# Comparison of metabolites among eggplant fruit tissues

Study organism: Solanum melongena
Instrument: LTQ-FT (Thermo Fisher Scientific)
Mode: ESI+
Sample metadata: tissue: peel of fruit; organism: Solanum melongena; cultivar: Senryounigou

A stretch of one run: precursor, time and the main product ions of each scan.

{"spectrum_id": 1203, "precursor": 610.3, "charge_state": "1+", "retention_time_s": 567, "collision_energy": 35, "data": [[192.2, 2], [195.2, 15], [224.2, 2], [236.2, 10], [336.2, 3], [348.4, 3], [365.2, 11], [366.3, 5], [368.3, 9], [380.4, 3], [395.5, 3], [397.2, 100], [398.3, 26], [399.3, 3], [436.3, 13], [437.2, 2], [448.2, 93], [449.2, 22], [450.4, 3], [560.5, 2], [577.4, 23], [578.4, 5], [592.3, 3]]}

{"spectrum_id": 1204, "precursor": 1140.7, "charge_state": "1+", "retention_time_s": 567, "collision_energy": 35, "data": [[879.5, 2], [1010.4, 7], [1011.7, 3], [1053.8, 4], [1081.6, 100], [1082.6, 48], [1083.6, 22], [1084.6, 5], [1112.8, 3], [1121.7, 38], [1122.6, 26], [1123.7, 10], [1124.6, 4]]}

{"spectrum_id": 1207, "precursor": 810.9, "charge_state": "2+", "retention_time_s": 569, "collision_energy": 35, "data": [[308.4, 3], [456.3, 2], [666.1, 19], [667.1, 5], [679.9, 43], [680.5, 31], [681.6, 5], [682.6, 2], [722.7, 21], [723.6, 3], [727.8, 3], [728.5, 3], [736.6, 100], [737.6, 26], [780.4, 2], [788.2, 18], [789.2, 5], [793.0, 5], [793.6, 3], [794.2, 4], [994.5, 5], [1065.7, 11], [1066.7, 7], [1164.5, 23], [1165.6, 16], [1166.7, 3], [1221.7, 13], [1222.6, 9], [1223.6, 2]]}

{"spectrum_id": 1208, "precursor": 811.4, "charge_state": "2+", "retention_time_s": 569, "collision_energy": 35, "data": [[421.3, 2], [439.2, 3], [456.3, 2], [538.3, 2], [665.9, 11], [666.7, 9], [671.3, 2], [680.1, 53], [680.9, 8], [681.6, 4], [722.6, 15], [723.5, 5], [727.8, 8], [728.7, 2], [736.6, 100], [737.6, 23], [788.1, 16], [789.2, 5], [793.2, 6], [794.1, 4], [795.2, 2], [994.5, 5], [995.5, 4], [1065.5, 8], [1066.5, 6], [1164.6, 19], [1165.6, 12], [1166.7, 4], [1221.6, 8], [1222.5, 5]]}

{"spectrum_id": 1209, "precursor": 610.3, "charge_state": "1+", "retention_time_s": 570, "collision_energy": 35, "data": [[174.2, 4], [192.2, 3], [195.1, 18], [196.2, 2], [224.2, 3], [236.2, 7], [365.2, 12], [366.3, 6], [368.4, 9], [369.3, 2], [395.4, 4], [396.5, 8], [397.3, 100], [398.2, 24], [399.3, 4], [434.2, 4], [436.2, 15], [437.3, 4], [448.3, 99], [449.3, 23], [450.4, 3], [577.4, 31], [578.4, 8], [591.4, 2], [592.4, 3]]}

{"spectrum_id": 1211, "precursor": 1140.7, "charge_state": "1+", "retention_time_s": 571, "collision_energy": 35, "data": [[914.8, 3], [1010.6, 8], [1011.6, 3], [1053.7, 6], [1054.8, 3], [1081.7, 100], [1082.6, 53], [1083.7, 24], [1084.7, 3], [1111.4, 2], [1112.7, 2], [1121.6, 28], [1122.6, 27], [1123.6, 5]]}

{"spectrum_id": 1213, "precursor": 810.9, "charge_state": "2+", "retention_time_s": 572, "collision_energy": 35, "data": [[290.3, 2], [308.3, 5], [456.4, 3], [657.8, 2], [666.1, 26], [667.2, 5], [680.1, 64], [681.0, 9], [722.6, 16], [723.6, 5], [728.1, 7], [736.6, 100], [737.6, 23], [788.2, 22], [789.2, 6], [793.2, 7], [794.1, 7], [994.5, 4], [1065.6, 8], [1066.6, 7], [1136.6, 3], [1164.5, 18], [1165.5, 12], [1166.7, 3], [1221.7, 9], [1222.7, 8], [1223.7, 3]]}

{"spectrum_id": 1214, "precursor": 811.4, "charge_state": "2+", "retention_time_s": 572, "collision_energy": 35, "data": [[308.3, 3], [439.2, 2], [456.3, 3], [666.1, 16], [671.6, 4], [680.1, 57], [681.1, 15], [722.7, 16], [728.0, 3], [736.6, 100], [737.4, 17], [738.1, 7], [788.2, 19], [789.1, 6], [793.2, 7], [794.1, 6], [994.5, 5], [995.6, 2], [1065.6, 10], [1066.6, 6], [1067.6, 2], [1164.5, 19], [1165.6, 10], [1166.6, 4], [1221.6, 8], [1222.6, 6], [1223.7, 4]]}

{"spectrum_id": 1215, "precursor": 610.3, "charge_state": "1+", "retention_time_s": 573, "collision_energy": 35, "data": [[192.2, 3], [195.1, 15], [196.2, 2], [224.3, 3], [236.3, 9], [336.4, 2], [348.4, 2], [365.2, 15], [366.3, 4], [368.3, 13], [369.3, 3], [395.3, 4], [396.6, 7], [397.3, 95], [398.3, 26], [399.4, 4], [404.2, 2], [434.2, 2], [436.2, 14], [437.3, 3], [448.2, 100], [449.3, 23], [450.4, 4], [577.3, 23], [578.4, 8], [591.3, 3], [592.3, 4]]}

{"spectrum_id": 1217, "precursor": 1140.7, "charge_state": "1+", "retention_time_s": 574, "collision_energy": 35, "data": [[1010.5, 4], [1011.6, 3], [1053.6, 3], [1054.5, 3], [1081.0, 3], [1081.7, 100], [1082.7, 55], [1083.6, 20], [1084.8, 5], [1111.7, 2], [1121.6, 34], [1122.7, 22], [1123.8, 9], [1124.8, 4]]}

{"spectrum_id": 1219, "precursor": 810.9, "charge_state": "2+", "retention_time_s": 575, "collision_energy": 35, "data": [[308.3, 3], [538.5, 3], [666.1, 17], [667.2, 3], [679.9, 37], [680.5, 30], [681.4, 4], [722.7, 18], [728.1, 6], [736.6, 100], [737.6, 19], [764.4, 2], [787.9, 10], [788.7, 11], [792.8, 2], [793.5, 3], [994.6, 5], [1065.5, 8], [1066.5, 4], [1164.6, 16], [1165.6, 13], [1166.6, 3], [1221.6, 7], [1222.6, 5], [1223.6, 2]]}

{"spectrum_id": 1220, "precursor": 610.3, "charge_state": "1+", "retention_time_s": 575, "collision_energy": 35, "data": [[174.2, 2], [195.2, 17], [196.1, 3], [224.1, 3], [236.3, 6], [365.4, 10], [366.5, 5], [368.2, 12], [380.3, 2], [381.3, 2], [395.4, 4], [396.3, 4], [397.3, 100], [398.4, 23], [399.4, 2], [404.2, 2], [434.3, 2], [435.7, 3], [436.4, 11], [437.3, 3], [448.3, 89], [449.3, 21], [450.4, 4], [577.3, 20], [578.4, 8], [579.4, 3], [592.3, 3], [593.4, 3]]}

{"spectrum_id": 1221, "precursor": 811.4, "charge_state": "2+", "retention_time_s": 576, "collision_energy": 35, "data": [[308.2, 6], [421.3, 3], [439.4, 3], [456.3, 4], [538.4, 3], [555.5, 3], [666.2, 22], [667.0, 7], [671.7, 3], [680.1, 95], [681.1, 18], [681.9, 3], [714.0, 3], [722.4, 15], [723.1, 16], [727.8, 8], [728.8, 4], [736.3, 93], [737.1, 100], [738.0, 11], [780.4, 3], [788.1, 30], [789.1, 9], [793.2, 19], [794.2, 9], [994.7, 4], [1065.6, 9], [1066.6, 8], [1067.6, 3], [1164.6, 31], [1165.5, 18], [1166.6, 8], [1221.6, 13], [1222.6, 8], [1223.7, 5], [1358.8, 3]]}

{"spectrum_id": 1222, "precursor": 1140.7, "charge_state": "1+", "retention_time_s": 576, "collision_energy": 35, "data": [[914.6, 2], [1010.7, 2], [1053.6, 3], [1054.6, 3], [1081.7, 100], [1082.6, 62], [1083.6, 23], [1084.7, 6], [1111.7, 4], [1121.7, 34], [1122.6, 21], [1123.7, 10], [1124.7, 2]]}

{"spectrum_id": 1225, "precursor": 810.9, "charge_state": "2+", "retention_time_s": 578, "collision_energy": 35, "data": [[308.3, 5], [439.4, 2], [538.3, 4], [609.2, 2], [665.9, 21], [666.6, 15], [667.3, 3], [679.8, 71], [680.6, 59], [681.5, 8], [722.4, 13], [723.1, 15], [727.7, 9], [728.5, 3], [736.4, 100], [737.1, 80], [738.1, 7], [780.5, 3], [788.1, 27], [788.9, 4], [793.3, 11], [794.3, 4], [994.5, 8], [995.5, 4], [1065.5, 14], [1066.5, 7], [1067.6, 3], [1136.5, 2], [1164.6, 30], [1165.6, 20], [1166.6, 7], [1167.4, 3], [1221.7, 11], [1222.6, 9], [1223.7, 3], [1358.7, 3]]}

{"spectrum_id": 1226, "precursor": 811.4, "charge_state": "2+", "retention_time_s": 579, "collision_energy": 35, "data": [[308.3, 4], [456.3, 2], [666.2, 17], [667.0, 2], [671.4, 2], [680.1, 56], [681.1, 12], [722.6, 18], [723.5, 5], [727.4, 3], [728.1, 5], [736.6, 100], [737.6, 18], [788.1, 19], [789.1, 4], [793.2, 4], [793.9, 3], [994.4, 4], [995.6, 2], [1065.6, 8], [1066.7, 6], [1164.6, 18], [1165.6, 11], [1166.7, 3], [1221.5, 6], [1222.6, 7]]}

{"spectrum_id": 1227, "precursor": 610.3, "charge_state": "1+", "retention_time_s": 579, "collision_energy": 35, "data": [[195.1, 14], [196.2, 2], [236.2, 6], [348.1, 2], [365.2, 12], [366.2, 4], [368.3, 8], [369.3, 3], [395.3, 4], [397.2, 100], [398.3, 25], [434.2, 2], [436.2, 13], [448.3, 88], [449.3, 23], [450.4, 5], [577.3, 21], [578.4, 8], [579.3, 2], [592.4, 3], [593.4, 3]]}

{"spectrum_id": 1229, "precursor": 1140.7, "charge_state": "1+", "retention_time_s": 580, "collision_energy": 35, "data": [[1010.6, 6], [1011.6, 3], [1053.7, 4], [1081.7, 100], [1082.6, 51], [1083.6, 19], [1084.8, 7], [1111.6, 2], [1112.8, 2], [1121.7, 32], [1122.7, 20], [1123.6, 9], [1124.9, 3]]}

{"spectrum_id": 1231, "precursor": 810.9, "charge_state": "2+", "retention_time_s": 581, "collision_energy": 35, "data": [[308.3, 4], [439.2, 2], [666.1, 12], [666.9, 5], [679.8, 31], [680.6, 29], [681.4, 3], [722.7, 17], [723.7, 3], [727.7, 5], [728.6, 2], [736.6, 100], [737.6, 16], [788.1, 16], [789.2, 6], [793.3, 7], [994.6, 3], [1065.6, 7], [1066.6, 5], [1164.6, 16], [1165.6, 9], [1166.7, 3], [1221.6, 8], [1222.7, 4], [1223.8, 2]]}

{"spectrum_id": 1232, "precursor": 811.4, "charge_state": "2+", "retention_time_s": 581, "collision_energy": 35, "data": [[308.2, 4], [421.5, 2], [456.3, 4], [538.4, 2], [555.4, 3], [666.1, 24], [666.9, 3], [667.6, 3], [671.1, 3], [672.2, 3], [680.1, 74], [681.1, 17], [722.7, 27], [723.6, 7], [727.7, 8], [728.5, 6], [736.4, 90], [737.1, 100], [787.9, 15], [788.6, 19], [793.3, 18], [794.1, 4], [795.2, 2], [994.5, 5], [995.5, 5], [1065.5, 11], [1066.5, 6], [1067.6, 3], [1164.6, 29], [1165.6, 19], [1166.6, 6], [1221.7, 14], [1222.7, 9], [1223.6, 3], [1359.7, 3]]}

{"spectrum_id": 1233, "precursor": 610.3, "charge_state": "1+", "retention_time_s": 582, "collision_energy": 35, "data": [[174.1, 3], [192.2, 3], [195.2, 17], [224.3, 2], [236.3, 6], [336.3, 3], [348.4, 2], [365.2, 15], [366.3, 3], [368.3, 13], [380.4, 2], [395.4, 2], [396.3, 4], [397.3, 100], [398.3, 23], [399.4, 3], [404.2, 2], [434.2, 4], [436.2, 12], [437.3, 3], [448.3, 100], [449.3, 25], [450.2, 3], [577.3, 23], [578.3, 10], [579.4, 3], [592.4, 3]]}

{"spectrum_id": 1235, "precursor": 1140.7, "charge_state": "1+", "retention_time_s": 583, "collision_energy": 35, "data": [[1010.6, 3], [1011.9, 2], [1053.9, 3], [1054.8, 2], [1081.6, 100], [1082.7, 49], [1083.7, 24], [1084.7, 4], [1111.6, 5], [1121.7, 35], [1122.7, 18], [1123.6, 7], [1124.6, 5]]}

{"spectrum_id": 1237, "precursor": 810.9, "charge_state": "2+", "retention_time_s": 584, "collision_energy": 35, "data": [[666.2, 17], [667.1, 3], [671.1, 3], [679.9, 32], [680.6, 31], [714.5, 2], [722.4, 7], [723.1, 8], [727.8, 4], [736.6, 100], [737.5, 18], [788.1, 13], [789.2, 5], [793.6, 12], [994.6, 4], [1065.6, 7], [1066.6, 4], [1164.6, 16], [1165.6, 11], [1166.6, 3], [1221.6, 9], [1222.6, 5], [1223.6, 2]]}

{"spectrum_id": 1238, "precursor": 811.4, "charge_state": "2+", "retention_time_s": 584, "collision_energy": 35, "data": [[308.2, 3], [421.5, 3], [456.4, 2], [538.3, 2], [666.1, 14], [667.2, 5], [680.1, 66], [681.1, 12], [722.7, 15], [723.5, 3], [727.9, 6], [736.7, 100], [737.6, 23], [788.3, 16], [789.2, 3], [793.2, 7], [794.1, 6], [795.4, 3], [994.5, 6], [995.6, 2], [1065.5, 8], [1066.7, 6], [1164.6, 22], [1165.6, 10], [1166.7, 2], [1221.5, 9], [1222.6, 7], [1223.7, 3]]}

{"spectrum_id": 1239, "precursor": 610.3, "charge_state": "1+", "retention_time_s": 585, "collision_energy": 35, "data": [[174.1, 3], [195.2, 16], [224.3, 2], [236.2, 8], [337.3, 3], [365.3, 11], [366.3, 4], [368.2, 13], [395.3, 3], [396.4, 3], [397.3, 91], [398.3, 22], [399.4, 3], [404.6, 3], [436.2, 12], [437.3, 3], [448.3, 100], [449.3, 19], [450.3, 3], [577.3, 27], [578.3, 11], [579.3, 3], [591.4, 2], [592.3, 4], [593.3, 2]]}

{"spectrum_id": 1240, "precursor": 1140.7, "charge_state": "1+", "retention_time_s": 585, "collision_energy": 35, "data": [[1010.7, 6], [1011.7, 3], [1012.6, 2], [1038.4, 3], [1053.7, 4], [1081.6, 100], [1082.6, 69], [1083.6, 27], [1084.3, 3], [1084.9, 7], [1121.7, 50], [1122.7, 21], [1123.7, 8], [1124.6, 6]]}

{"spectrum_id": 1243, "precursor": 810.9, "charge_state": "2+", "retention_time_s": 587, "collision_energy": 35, "data": [[308.3, 6], [396.4, 2], [421.3, 2], [439.4, 2], [456.3, 5], [538.3, 3], [665.9, 19], [666.6, 13], [671.1, 3], [680.1, 93], [681.0, 17], [714.7, 2], [722.7, 26], [723.6, 6], [727.8, 11], [728.6, 4], [736.5, 100], [737.1, 76], [738.0, 8], [788.1, 29], [789.0, 6], [793.3, 11], [794.3, 4], [994.5, 4], [995.4, 3], [1037.5, 2], [1065.6, 11], [1066.6, 7], [1067.7, 2], [1137.7, 2], [1164.6, 32], [1165.5, 17], [1166.6, 6], [1221.6, 11], [1222.6, 10], [1223.6, 3]]}

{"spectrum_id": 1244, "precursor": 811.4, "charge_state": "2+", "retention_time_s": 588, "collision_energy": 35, "data": [[665.9, 7], [666.5, 9], [671.6, 2], [680.1, 51], [681.1, 10], [722.7, 12], [723.6, 4], [727.7, 5], [728.4, 3], [736.6, 100], [737.6, 22], [787.9, 10], [788.6, 8], [792.9, 4], [793.6, 7], [794.4, 2], [994.5, 3], [995.6, 3], [1065.5, 8], [1066.6, 4], [1164.6, 16], [1165.6, 12], [1166.6, 4], [1221.6, 6], [1222.7, 3]]}

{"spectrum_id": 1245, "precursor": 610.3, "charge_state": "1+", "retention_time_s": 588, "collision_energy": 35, "data": [[174.1, 2], [195.0, 14], [196.1, 3], [224.3, 2], [236.2, 6], [336.2, 2], [348.2, 2], [365.2, 13], [366.3, 4], [368.4, 11], [369.4, 2], [395.3, 3], [396.4, 9], [397.3, 100], [398.3, 22], [399.4, 3], [434.3, 2], [436.3, 15], [437.3, 2], [448.2, 96], [449.3, 20], [450.3, 4], [577.3, 22], [578.2, 7], [579.3, 2], [591.5, 2], [592.3, 2]]}

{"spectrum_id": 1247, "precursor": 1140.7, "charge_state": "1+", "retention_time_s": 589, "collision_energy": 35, "data": [[914.6, 2], [1010.7, 5], [1053.8, 3], [1056.0, 2], [1081.7, 100], [1082.7, 65], [1083.6, 19], [1084.6, 2], [1111.6, 2], [1121.6, 37], [1122.7, 23], [1123.7, 6], [1124.6, 2]]}

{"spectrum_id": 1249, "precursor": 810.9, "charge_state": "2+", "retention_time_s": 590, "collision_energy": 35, "data": [[308.2, 3], [421.4, 5], [456.4, 3], [533.2, 2], [533.9, 3], [538.6, 3], [657.7, 3], [665.9, 22], [666.6, 27], [671.7, 4], [680.1, 100], [681.1, 14], [714.5, 3], [722.4, 18], [723.2, 17], [724.2, 4], [728.0, 6], [735.4, 3], [736.4, 100], [737.1, 95], [738.1, 8], [788.1, 27], [793.2, 10], [794.0, 7], [795.2, 4], [994.5, 6], [995.5, 4], [1065.6, 13], [1066.6, 8], [1067.6, 2], [1164.6, 35], [1165.7, 15], [1166.8, 7], [1181.9, 3], [1221.7, 16], [1222.6, 9]]}

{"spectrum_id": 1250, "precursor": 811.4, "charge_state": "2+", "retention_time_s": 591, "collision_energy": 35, "data": [[308.2, 2], [439.1, 2], [456.3, 2], [666.2, 13], [667.0, 4], [671.2, 3], [680.1, 59], [681.1, 12], [722.4, 11], [723.1, 7], [727.7, 5], [736.7, 100], [737.6, 25], [788.1, 16], [789.2, 5], [792.9, 4], [793.8, 7], [994.5, 5], [995.6, 3], [1065.5, 8], [1066.6, 4], [1164.5, 15], [1165.5, 12], [1166.6, 4], [1221.5, 8], [1222.7, 6]]}

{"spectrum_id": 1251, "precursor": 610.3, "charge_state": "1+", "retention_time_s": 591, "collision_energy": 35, "data": [[174.2, 3], [195.2, 15], [196.2, 3], [236.3, 7], [365.2, 13], [366.4, 5], [368.3, 12], [369.3, 3], [380.3, 3], [395.4, 2], [396.3, 5], [397.3, 96], [398.3, 20], [399.4, 4], [434.3, 3], [436.2, 14], [448.2, 100], [449.2, 21], [450.3, 3], [577.4, 23], [578.4, 6], [592.4, 2], [593.5, 2]]}

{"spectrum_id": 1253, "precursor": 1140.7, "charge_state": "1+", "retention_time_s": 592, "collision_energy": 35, "data": [[934.6, 2], [982.7, 2], [1011.7, 6], [1012.7, 2], [1053.5, 3], [1055.8, 3], [1081.7, 100], [1082.7, 59], [1083.8, 29], [1084.7, 5], [1111.8, 3], [1112.7, 3], [1121.7, 56], [1122.8, 26], [1124.0, 4]]}

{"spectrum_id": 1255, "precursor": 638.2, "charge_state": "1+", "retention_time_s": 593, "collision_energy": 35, "data": [[211.3, 2], [229.1, 3], [237.0, 3], [245.0, 4], [255.1, 17], [264.9, 2], [269.1, 4], [272.8, 4], [281.1, 30], [287.2, 4], [299.0, 71], [321.0, 4], [323.0, 100], [338.7, 5], [356.7, 6], [395.1, 3], [404.7, 4], [412.3, 2], [413.0, 6], [418.9, 4], [430.9, 18], [436.7, 7], [453.0, 8], [454.7, 32], [469.6, 2], [470.6, 31], [488.6, 52], [584.9, 7], [602.2, 3], [602.8, 22], [603.9, 3], [620.0, 4], [620.8, 24]]}

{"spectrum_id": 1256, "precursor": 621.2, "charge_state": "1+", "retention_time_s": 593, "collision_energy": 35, "data": [[183.0, 4], [211.1, 11], [229.1, 4], [245.1, 6], [255.2, 29], [265.0, 4], [269.1, 10], [273.3, 6], [281.2, 17], [298.9, 89], [305.3, 6], [322.9, 100], [327.3, 8], [340.0, 6], [347.4, 3], [357.2, 9], [379.4, 5], [385.2, 7], [393.3, 4], [396.7, 8], [404.9, 8], [409.0, 17], [411.6, 10], [413.3, 4], [415.0, 8], [418.6, 6], [428.7, 71], [429.7, 7], [430.6, 19], [454.9, 20], [470.8, 9], [483.2, 8], [488.8, 7], [584.9, 3], [603.1, 26], [604.6, 18]]}

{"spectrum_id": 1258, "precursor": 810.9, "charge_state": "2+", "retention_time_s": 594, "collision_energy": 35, "data": [[308.2, 3], [421.3, 3], [456.3, 3], [539.4, 2], [626.3, 2], [666.2, 17], [667.4, 3], [680.1, 60], [681.1, 10], [722.6, 21], [723.6, 4], [727.8, 9], [728.9, 2], [736.6, 100], [737.6, 24], [786.9, 2], [788.2, 14], [789.1, 5], [793.1, 8], [793.9, 4], [994.5, 6], [995.6, 4], [1065.6, 10], [1066.6, 5], [1164.6, 20], [1165.6, 12], [1166.6, 4], [1221.7, 12], [1222.7, 5], [1223.8, 2]]}

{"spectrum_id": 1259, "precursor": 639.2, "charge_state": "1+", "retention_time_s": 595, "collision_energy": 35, "data": [[210.6, 5], [211.4, 7], [255.1, 24], [265.2, 4], [273.0, 18], [281.1, 13], [286.8, 5], [298.9, 99], [300.0, 9], [305.1, 13], [322.9, 100], [324.0, 17], [386.6, 4], [413.0, 6], [419.6, 8], [427.3, 4], [430.3, 4], [430.9, 24], [431.9, 9], [437.0, 6], [438.3, 4], [452.9, 5], [454.4, 12], [455.1, 15], [470.6, 38], [471.3, 15], [488.2, 17], [488.8, 58], [489.6, 29], [519.4, 6], [566.9, 4], [584.5, 10], [602.9, 18], [604.2, 6], [607.6, 25], [620.8, 41]]}

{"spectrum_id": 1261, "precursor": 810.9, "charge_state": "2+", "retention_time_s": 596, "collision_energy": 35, "data": [[308.4, 3], [421.3, 3], [538.3, 3], [657.9, 3], [665.9, 7], [666.6, 12], [671.6, 2], [679.8, 37], [680.5, 47], [681.6, 4], [722.6, 21], [723.5, 4], [727.7, 8], [728.5, 3], [736.0, 9], [736.6, 100], [737.5, 23], [764.3, 2], [780.3, 3], [788.1, 29], [789.0, 5], [792.8, 3], [793.6, 10], [994.5, 4], [995.5, 2], [1065.6, 13], [1066.6, 5], [1136.7, 4], [1164.7, 23], [1165.6, 15], [1166.6, 5], [1221.6, 10], [1222.7, 9], [1223.7, 2]]}

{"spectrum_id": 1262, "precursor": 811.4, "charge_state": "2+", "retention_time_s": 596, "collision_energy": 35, "data": [[308.2, 2], [456.4, 3], [538.1, 2], [665.9, 8], [666.5, 9], [667.5, 2], [679.9, 33], [680.6, 40], [681.7, 3], [722.5, 11], [723.2, 7], [727.6, 3], [728.3, 3], [736.7, 100], [737.6, 16], [788.2, 16], [793.0, 2], [793.6, 7], [994.7, 3], [995.6, 2], [1065.4, 8], [1066.5, 5], [1164.6, 18], [1165.6, 12], [1166.7, 4], [1221.6, 8], [1222.7, 6], [1223.7, 3]]}
